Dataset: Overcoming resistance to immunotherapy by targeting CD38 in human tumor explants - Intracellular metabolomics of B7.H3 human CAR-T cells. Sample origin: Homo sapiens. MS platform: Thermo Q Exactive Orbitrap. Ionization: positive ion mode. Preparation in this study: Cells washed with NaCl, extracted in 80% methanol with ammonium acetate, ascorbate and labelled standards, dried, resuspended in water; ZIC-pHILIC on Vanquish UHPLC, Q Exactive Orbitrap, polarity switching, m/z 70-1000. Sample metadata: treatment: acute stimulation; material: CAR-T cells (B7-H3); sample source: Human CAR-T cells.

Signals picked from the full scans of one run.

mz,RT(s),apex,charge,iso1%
144.987,629,2.5e5,-,-
266.087,631,2.4e5,-,-
210.061,632,1.6e6,1,6
192.051,632,1.0e6,-,-
235.093,632,6.4e5,-,-
257.077,632,5.6e5,-,-
174.040,632,3.0e5,-,-
242.066,632,2.9e5,-,-
226.180,632,2.9e5,-,-
264.071,632,2.6e5,-,-
193.134,632,2.5e5,-,-
263.013,633,1.4e6,-,-
278.087,633,6.6e5,-,-
137.071,633,6.2e5,-,-
233.027,633,5.4e5,-,-
74.097,633,5.2e5,-,-
292.114,633,4.8e5,-,-
109.076,633,4.3e5,-,-
255.109,633,4.1e5,-,-
309.095,633,3.8e5,-,-
164.056,633,3.7e5,-,-
143.082,633,3.6e5,-,-
236.077,633,3.3e5,-,-
218.066,633,2.7e5,-,-
278.987,633,2.5e5,-,-
416.124,633,2.4e5,-,-
271.027,634,1.6e6,-,-
251.041,634,1.2e6,-,-
248.042,634,7.2e5,-,-
296.098,634,5.5e5,-,-
309.129,634,2.5e5,-,-
228.098,635,7.6e5,-,-
216.098,635,2.8e5,-,-
287.001,636,2.6e5,-,-
142.027,638,2.1e6,-,-
144.982,638,1.3e6,-,-
127.050,638,1.2e6,-,-
291.082,638,5.4e5,-,-
244.045,638,2.9e5,-,-
220.004,638,2.5e5,-,-
164.009,639,7.1e5,-,-
171.040,639,4.2e5,-,-
268.103,639,2.8e5,-,-
319.125,640,2.7e5,-,-
185.991,640,2.7e5,-,-
221.077,641,5.0e5,-,-
201.051,642,5.9e5,-,-
338.077,642,4.3e5,-,-
190.083,642,3.7e5,-,-
212.103,642,3.7e5,-,-
171.149,642,2.9e5,-,-
284.136,643,3.6e5,-,-
195.041,645,2.8e5,-,-
145.061,646,9.7e5,-,-
146.045,646,8.6e5,-,-
161.056,646,4.8e5,-,-
248.088,646,2.9e5,-,-
230.134,646,2.7e5,-,-
218.125,646,2.4e5,-,-
110.024,647,3.1e5,-,-
142.948,649,5.3e5,-,-
361.086,649,2.9e5,-,-
335.074,650,7.3e5,-,-
273.072,650,6.6e5,-,-
230.027,650,4.0e5,-,-
294.130,650,2.8e5,-,-
364.099,652,6.7e5,1,17
236.124,652,5.7e5,-,-
291.130,652,3.6e5,-,-
198.113,652,2.8e5,-,-
339.104,653,2.4e6,1,10
184.049,653,3.1e5,-,-
203.053,654,6.1e5,-,-
369.054,655,1.8e6,1,15
618.325,655,7.3e5,-,-
319.077,655,5.0e5,-,-
385.028,655,2.6e5,-,-
571.000,656,1.3e6,1,27
529.988,656,9.0e5,-,-
166.098,656,4.9e5,-,-
530.974,656,4.9e5,-,-
531.971,656,3.9e5,-,-
823.597,656,3.7e5,-,-
205.155,656,3.6e5,-,-
710.036,656,3.6e5,-,-
567.970,656,3.6e5,-,-
627.950,656,3.2e5,-,-
712.294,656,3.1e5,-,-
289.067,656,2.7e5,-,-
212.087,656,2.6e5,-,-
706.084,657,8.9e5,-,-
318.093,659,1.4e6,1,14
705.941,659,6.5e5,-,-
618.575,659,2.8e5,-,-
529.970,660,1.7e6,-,-
447.068,660,8.5e5,-,-
706.370,660,7.1e5,-,-
288.083,660,6.2e5,-,-
324.059,660,4.1e5,-,-
618.450,660,3.4e5,-,-
705.797,660,3.2e5,-,-
447.136,660,3.0e5,-,-
766.700,660,2.7e5,-,-
617.949,661,1.7e6,-,-
348.070,661,1.2e6,1,15
706.227,661,1.1e6,-,-
618.199,661,1.1e6,-,-
346.088,661,7.6e5,-,-
617.698,661,5.0e5,-,-
766.853,661,4.3e5,-,-
712.152,661,3.6e5,-,-
712.008,661,3.5e5,-,-
266.161,661,3.1e5,-,-
706.656,661,3.1e5,-,-
560.926,661,3.0e5,-,-
551.954,661,2.9e5,-,-
823.930,661,2.5e5,-,-
441.146,662,5.8e5,1,22
830.341,662,3.2e5,-,-
830.510,662,3.0e5,-,-
830.593,662,2.8e5,-,-
201.135,662,2.8e5,-,-
519.124,662,2.7e5,-,-
346.125,664,2.6e5,-,-
261.072,667,1.8e6,1,10
319.161,667,6.3e5,-,-
295.114,667,6.1e5,-,-
202.119,667,4.8e5,-,-
361.124,667,3.9e5,-,-
766.932,667,3.6e5,-,-
251.028,667,2.4e5,-,-
229.046,668,1.1e6,1,9
617.824,668,1.0e6,-,-
337.088,668,5.1e5,-,-
706.513,669,4.5e5,-,-
228.050,669,4.0e5,-,-
766.777,669,3.6e5,-,-
314.108,670,2.1e6,1,11
274.056,670,2.0e6,1,10
252.993,670,1.9e6,1,8
405.010,670,1.3e6,1,12
618.074,670,1.2e6,-,-
231.061,670,9.5e5,-,-
584.090,670,8.6e5,-,-
422.036,670,6.9e5,-,-
130.098,670,6.6e5,-,-
589.046,670,3.8e5,-,-
175.119,670,3.3e5,-,-
200.056,670,3.2e5,-,-
264.072,670,2.5e5,-,-
239.139,671,2.4e6,1,14
206.114,671,1.5e6,1,8
112.087,671,1.3e6,-,-
181.009,671,1.3e6,-,-
482.998,671,6.2e5,-,-
484.129,671,3.7e5,-,-
482.108,671,3.4e5,-,-
268.967,671,3.1e5,-,-
469.002,671,2.9e5,-,-
212.085,671,2.5e5,-,-
294.082,671,2.5e5,-,-
365.083,673,1.5e6,1,12
481.124,673,1.2e6,1,19
322.077,673,3.4e5,-,-
291.082,674,9.0e5,1,11
766.623,674,4.1e5,-,-
830.675,674,3.3e5,-,-
175.144,675,9.8e5,1,12
362.070,675,8.1e5,1,15
231.011,676,9.6e5,-,-
369.101,676,8.4e5,-,-
366.097,676,7.1e5,1,19
321.093,676,6.9e5,-,-
291.130,676,5.2e5,-,-
317.062,677,6.0e5,-,-
387.065,678,4.3e5,-,-
711.937,678,2.7e5,-,-
156.102,678,2.4e5,-,-
233.125,679,8.9e5,-,-
335.072,679,6.2e5,-,-
292.114,679,5.6e5,-,-
364.066,679,2.7e5,-,-
767.008,679,2.5e5,-,-
258.061,683,1.3e6,1,13
280.043,684,2.6e5,-,-
305.098,684,2.5e5,-,-
438.118,685,3.4e5,-,-
427.096,688,1.2e6,1,20
247.056,688,1.1e6,1,11
434.107,688,1.0e6,1,10
430.099,688,3.5e5,-,-
274.975,688,2.6e5,-,-
242.642,689,1.8e6,2,20
431.103,689,1.2e6,1,11
276.119,689,5.1e5,-,-
269.038,689,3.0e5,-,-
621.445,690,2.1e6,-,-
277.103,690,9.4e5,1,14
710.651,690,6.0e5,-,-
621.946,690,3.4e5,-,-
828.091,693,2.3e6,-,-
408.107,693,6.1e5,-,-
370.074,693,3.6e5,-,-
442.147,693,2.8e5,-,-
356.967,693,2.6e5,-,-
827.924,695,1.5e6,2,107
709.649,695,1.5e6,-,-
621.820,695,6.2e5,-,-
291.082,695,5.5e5,-,-
411.111,695,4.8e5,-,-
273.072,695,4.8e5,-,-
993.507,695,3.2e5,-,-
263.088,695,2.9e5,-,-
394.092,695,2.7e5,-,-
828.592,696,8.7e5,-,-
313.064,697,9.6e5,1,10
290.146,697,6.6e5,-,-
710.794,697,3.8e5,-,-
368.070,697,2.9e5,-,-
623.193,697,2.8e5,-,-
621.570,698,1.5e6,-,-
346.088,698,1.1e6,1,11
337.136,698,7.1e5,-,-
828.926,698,2.6e5,-,-
621.194,699,1.7e6,2,75
304.162,699,6.8e5,1,15
828.759,699,5.8e5,-,-
710.365,700,2.0e6,-,-
828.258,700,1.9e6,-,-
710.508,700,1.2e6,-,-
827.757,700,6.6e5,-,-
712.078,700,4.8e5,-,-
212.103,700,3.8e5,-,-
621.069,703,6.9e5,1,23
293.102,704,2.0e6,1,8
311.113,704,5.3e5,-,-
229.046,705,1.1e6,1,13
251.028,705,7.8e5,-,-
128.954,705,5.1e5,-,-
205.155,705,4.3e5,-,-
386.081,708,7.6e5,-,-
712.507,708,4.1e5,-,-
830.757,708,2.6e5,-,-
309.166,709,1.6e6,1,14
623.570,709,2.4e5,-,-
186.040,711,2.7e5,-,-
218.114,712,3.5e5,-,-
298.188,712,3.3e5,-,-
623.319,712,3.0e5,-,-
238.038,712,2.9e5,-,-
712.221,713,5.8e5,-,-
712.364,713,4.7e5,-,-
216.050,713,4.2e5,-,-
623.444,713,2.4e5,-,-
369.054,715,1.2e6,1,13
265.103,715,4.1e5,-,-
257.077,715,4.1e5,-,-
267.119,715,4.0e5,-,-
310.087,716,2.1e6,-,-
613.160,716,1.2e6,1,26
616.164,716,7.5e5,1,20
308.585,716,4.9e5,-,-
329.059,716,4.9e5,-,-
641.150,716,3.9e5,-,-
277.103,716,3.0e5,-,-
220.093,716,2.9e5,-,-
172.024,717,4.3e5,-,-
195.077,717,4.3e5,-,-
123.041,718,1.3e6,1,11
164.067,718,7.1e5,-,-
310.589,718,3.5e5,-,-
212.104,718,2.5e5,-,-
265.067,719,6.5e5,-,-
195.025,719,6.5e5,-,-
289.067,719,4.4e5,-,-
247.056,719,4.0e5,-,-
830.924,719,2.6e5,1,57
484.977,720,7.8e5,1,12
502.003,720,6.7e5,1,13
217.046,720,3.6e5,-,-
319.077,722,5.2e5,-,-
188.116,723,3.7e5,-,-
156.949,724,4.3e5,-,-
164.103,725,1.3e6,1,6
134.967,725,3.8e5,-,-
263.088,725,3.7e5,-,-
249.072,725,2.8e5,-,-
375.224,725,2.6e5,-,-
444.032,726,5.7e5,1,14
201.040,731,7.2e5,1,7
164.921,731,5.6e5,-,-
317.048,731,4.6e5,-,-
142.939,732,6.6e5,-,-
262.888,732,3.5e5,-,-
284.197,732,3.5e5,1,20
183.965,733,2.5e5,-,-
322.993,735,3.0e5,-,-
235.093,739,2.3e6,1,8
215.017,739,7.2e5,-,-
483.993,739,5.2e5,1,13
200.103,740,2.5e5,-,-
389.033,749,4.7e5,1,13
384.078,750,2.4e5,-,-
357.250,752,2.6e5,1,18
70.065,753,3.8e5,-,-
319.077,755,4.8e5,1,12
189.135,755,2.4e5,-,-
144.102,764,1.4e6,-,-
133.105,768,5.8e5,-,-
255.098,770,3.5e5,-,-
261.121,771,4.1e5,-,-
130.087,771,2.4e5,-,-
309.079,777,1.4e6,1,10
523.999,778,7.9e5,1,13
130.159,781,2.4e6,-,-
203.103,782,1.3e6,-,-
145.061,791,2.4e6,-,-
247.140,791,4.4e5,-,-
136.062,793,2.7e5,-,-
127.050,796,2.4e5,-,-
179.048,797,4.0e5,-,-
118.050,797,3.5e5,-,-
235.129,797,2.4e5,-,-
388.175,798,2.9e5,-,-
90.055,800,9.2e5,-,-
84.045,800,7.9e5,-,-
102.068,801,4.9e5,-,-
715.145,802,2.9e5,-,-
178.085,802,2.6e5,-,-
177.079,802,2.4e5,-,-
714.727,803,1.5e6,-,-
779.246,803,2.5e5,-,-
159.077,803,2.4e5,-,-
147.077,804,1.4e6,-,-
89.071,804,6.0e5,-,-
101.075,804,5.4e5,-,-
714.644,807,1.3e6,-,-
101.068,807,3.7e5,-,-
659.749,807,3.1e5,-,-
88.087,808,5.1e5,-,-
73.076,808,3.2e5,-,-
219.190,808,2.7e5,-,-
779.611,809,6.7e5,-,-
714.810,810,1.2e6,-,-
779.428,810,6.0e5,-,-
659.903,810,2.7e5,-,-
714.560,811,1.2e6,3,79
779.884,811,3.5e5,-,-
714.978,813,9.1e5,-,-
84.081,813,5.4e5,-,-
715.061,813,5.0e5,-,-
857.470,813,3.2e5,-,-
191.077,813,3.0e5,-,-
154.130,814,3.3e5,-,-
857.370,814,3.0e5,-,-
779.519,815,7.5e5,-,-
779.793,815,6.3e5,-,-
101.075,815,3.0e5,-,-
154.124,816,1.3e6,-,-
714.477,816,1.1e6,-,-
779.702,816,9.6e5,-,-
129.102,816,5.9e5,-,-
779.337,816,4.7e5,-,-
199.091,816,4.4e5,-,-
135.088,816,4.2e5,-,-
128.071,816,4.1e5,-,-
90.095,817,6.2e5,-,-
136.100,817,6.0e5,-,-
290.269,817,2.6e5,-,-
130.159,822,2.3e6,-,-
248.124,823,9.8e5,1,11
344.059,824,9.0e5,1,13
322.077,824,8.9e5,1,12
235.093,827,6.5e5,1,10
205.119,827,3.1e5,-,-
714.393,833,4.1e5,-,-
659.671,833,2.7e5,-,-
857.571,833,2.4e5,-,-
857.271,834,2.4e5,-,-
70.065,836,3.5e5,-,-
138.105,841,5.9e5,-,-
659.978,841,5.1e5,-,-
70.065,842,6.2e5,-,-
116.082,842,4.1e5,-,-
130.159,843,1.9e6,-,-
175.125,843,1.6e6,-,-
386.207,843,5.6e5,-,-
197.101,844,1.6e6,1,8
659.902,844,3.8e5,-,-
116.071,846,1.9e6,1,6
184.130,846,1.5e6,-,-
157.109,846,6.1e5,-,-
715.061,846,5.5e5,-,-
276.196,846,3.0e5,-,-
172.108,846,3.0e5,-,-
219.109,846,2.5e5,-,-
138.106,847,9.2e5,-,-
167.104,847,7.8e5,-,-
127.098,847,5.3e5,-,-
114.103,847,4.3e5,-,-
